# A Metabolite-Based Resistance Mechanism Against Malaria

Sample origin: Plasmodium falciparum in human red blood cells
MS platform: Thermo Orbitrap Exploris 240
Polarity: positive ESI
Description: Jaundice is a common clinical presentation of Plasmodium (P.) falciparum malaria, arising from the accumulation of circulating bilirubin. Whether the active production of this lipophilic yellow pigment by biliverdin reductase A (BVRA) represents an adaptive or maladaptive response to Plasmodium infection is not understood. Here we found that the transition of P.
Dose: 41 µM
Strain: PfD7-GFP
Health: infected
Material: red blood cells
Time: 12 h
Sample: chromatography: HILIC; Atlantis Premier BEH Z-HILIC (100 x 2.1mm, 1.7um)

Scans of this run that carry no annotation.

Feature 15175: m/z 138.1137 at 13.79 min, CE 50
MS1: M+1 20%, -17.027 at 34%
m_z: [121.0877, 97.3535, 74.0785, 67.4976, 59.1920, 40.7167]
h: [26, 11, 100, 9, 10, 9]

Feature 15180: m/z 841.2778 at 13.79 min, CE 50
m_z: [820.4854, 775.4485, 772.4281, 767.4457, 759.9166, 749.4531, 726.4073, 656.3593, 654.3633, 601.6578, 553.3109, 477.2496, 467.1887, 410.7398]
h: [47, 30, 40, 100, 36, 33, 40, 35, 73, 28, 59, 31, 37, 29]

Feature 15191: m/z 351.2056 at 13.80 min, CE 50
m_z: [351.2092, 92.7412, 60.7098, 59.8197]
h: [100, 89, 93, 90]

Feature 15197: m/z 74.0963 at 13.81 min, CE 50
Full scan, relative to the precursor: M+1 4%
m_z: [74.0963, 46.0650]
h: [100, 11]

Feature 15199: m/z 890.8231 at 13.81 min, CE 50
m_z: [890.8279, 852.4890, 831.4709, 775.4221, 769.4128, 767.4415, 750.4169, 655.3541, 654.3606, 607.3466, 553.3126, 538.2242, 476.2655, 467.1880, 453.2032]
h: [58, 32, 43, 33, 30, 100, 41, 42, 100, 27, 49, 33, 45, 29, 30]

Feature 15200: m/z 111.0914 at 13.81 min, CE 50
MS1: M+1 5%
m_z: [111.0915, 70.0650]
h: [100, 21]

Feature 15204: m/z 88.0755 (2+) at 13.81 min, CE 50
m_z: [171.1122, 161.7262, 90.8425, 88.0756, 70.0651, 66.0179, 63.6472, 58.7471, 49.8000, 45.2660, 44.3424, 43.0179]
h: [8, 8, 9, 100, 42, 9, 9, 8, 8, 8, 9, 20]

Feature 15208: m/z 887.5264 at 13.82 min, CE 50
m_z: [861.4913, 386.5858, 258.8914, 228.4263, 193.3231, 157.4856]
h: [60, 61, 62, 100, 72, 85]

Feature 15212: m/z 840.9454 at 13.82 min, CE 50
m_z: [832.5106, 813.4177, 803.3962, 767.4410, 693.3696, 654.3583, 590.3244, 553.3102, 467.1868]
h: [35, 47, 37, 89, 43, 100, 48, 36, 44]

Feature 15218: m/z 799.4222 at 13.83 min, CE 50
m_z: [796.5567, 789.1922, 717.6628, 703.2962, 676.9958, 568.1059, 520.7885, 520.0067, 491.1124, 465.2249, 442.6873, 442.1214, 440.4292, 411.3464]
h: [92, 90, 72, 81, 76, 96, 71, 81, 100, 89, 81, 85, 80, 77]

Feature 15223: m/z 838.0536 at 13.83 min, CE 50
m_z: [778.4538, 573.5652, 267.4317, 228.4174]
h: [87, 93, 78, 100]

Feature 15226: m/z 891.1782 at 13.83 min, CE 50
m_z: [783.4131, 776.4257, 772.4192, 768.4480, 767.4409, 766.3978, 706.3547, 654.3553, 586.3539, 484.2829, 467.1845]
h: [45, 39, 60, 48, 100, 42, 38, 96, 35, 38, 43]

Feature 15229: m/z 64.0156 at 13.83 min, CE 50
m_z: [41.8651]
h: [100]

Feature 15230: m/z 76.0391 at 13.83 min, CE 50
m_z: [56.4984]
h: [100]

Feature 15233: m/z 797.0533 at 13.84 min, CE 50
m_z: [772.4213, 767.4510, 738.9571, 654.3548, 553.3147]
h: [54, 98, 57, 91, 100]

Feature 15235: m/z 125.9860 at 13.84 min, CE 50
m_z: [102.9034, 84.9596, 84.8303, 78.5747, 68.6817, 46.5681]
h: [63, 100, 49, 58, 66, 50]

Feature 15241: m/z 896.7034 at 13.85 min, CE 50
m_z: [451.6718, 418.1880, 413.4776]
h: [83, 100, 97]

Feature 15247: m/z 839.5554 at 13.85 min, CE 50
m_z: [769.0329, 536.8242, 391.0333, 315.7347, 279.9831, 129.1029, 110.0714]
h: [55, 59, 59, 62, 67, 60, 100]

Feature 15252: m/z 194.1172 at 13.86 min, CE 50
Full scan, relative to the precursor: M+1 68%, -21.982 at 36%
m_z: [194.1177, 135.0442, 107.0493, 58.0652]
h: [51, 100, 29, 29]

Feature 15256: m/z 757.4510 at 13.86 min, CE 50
m_z: [3702.2878, 3613.3191, 1179.6367, 952.2026, 772.4165]
h: [93, 100, 91, 95, 85]

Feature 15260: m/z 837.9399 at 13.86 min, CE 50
m_z: [228.4253, 223.2658]
h: [100, 88]

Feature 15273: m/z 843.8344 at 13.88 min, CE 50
m_z: [838.4946, 767.4425]
h: [100, 74]

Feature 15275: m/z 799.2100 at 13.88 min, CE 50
m_z: [516.2950]
h: [100]

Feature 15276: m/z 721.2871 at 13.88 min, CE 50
m_z: [657.4308, 587.7173, 582.3317, 576.6050, 560.2733, 538.2278, 487.4759, 480.8304, 478.3244, 468.0131, 457.9192, 446.1665]
h: [78, 68, 76, 74, 72, 100, 79, 90, 63, 82, 76, 63]

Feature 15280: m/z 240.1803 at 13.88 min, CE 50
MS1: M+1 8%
m_z: [163.0868, 86.9319, 84.0284, 68.8899, 67.8902]
h: [94, 87, 100, 93, 83]

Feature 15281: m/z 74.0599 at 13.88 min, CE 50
m_z: [74.0599, 46.0651]
h: [6, 100]

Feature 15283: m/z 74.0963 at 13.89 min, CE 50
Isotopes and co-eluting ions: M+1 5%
m_z: [74.0963, 46.0650]
h: [100, 10]

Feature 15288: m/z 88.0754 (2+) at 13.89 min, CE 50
m_z: [171.2959, 137.2810, 99.0396, 88.0754, 70.0651, 63.2853, 61.5087, 50.3408, 48.0457, 43.0179, 40.7988]
h: [9, 8, 8, 100, 59, 7, 9, 8, 7, 25, 7]

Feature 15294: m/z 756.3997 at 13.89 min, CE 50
m_z: [525.0084, 129.1031, 120.0809, 110.0715, 86.0964, 84.0808]
h: [29, 36, 30, 100, 36, 36]

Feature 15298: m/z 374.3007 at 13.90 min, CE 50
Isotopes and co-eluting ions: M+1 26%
m_z: [344.8555, 299.6480, 244.6881, 238.5630, 226.1660, 128.8428, 61.7303, 56.5029, 54.2077, 51.6216]
h: [92, 79, 77, 95, 81, 80, 100, 87, 76, 92]
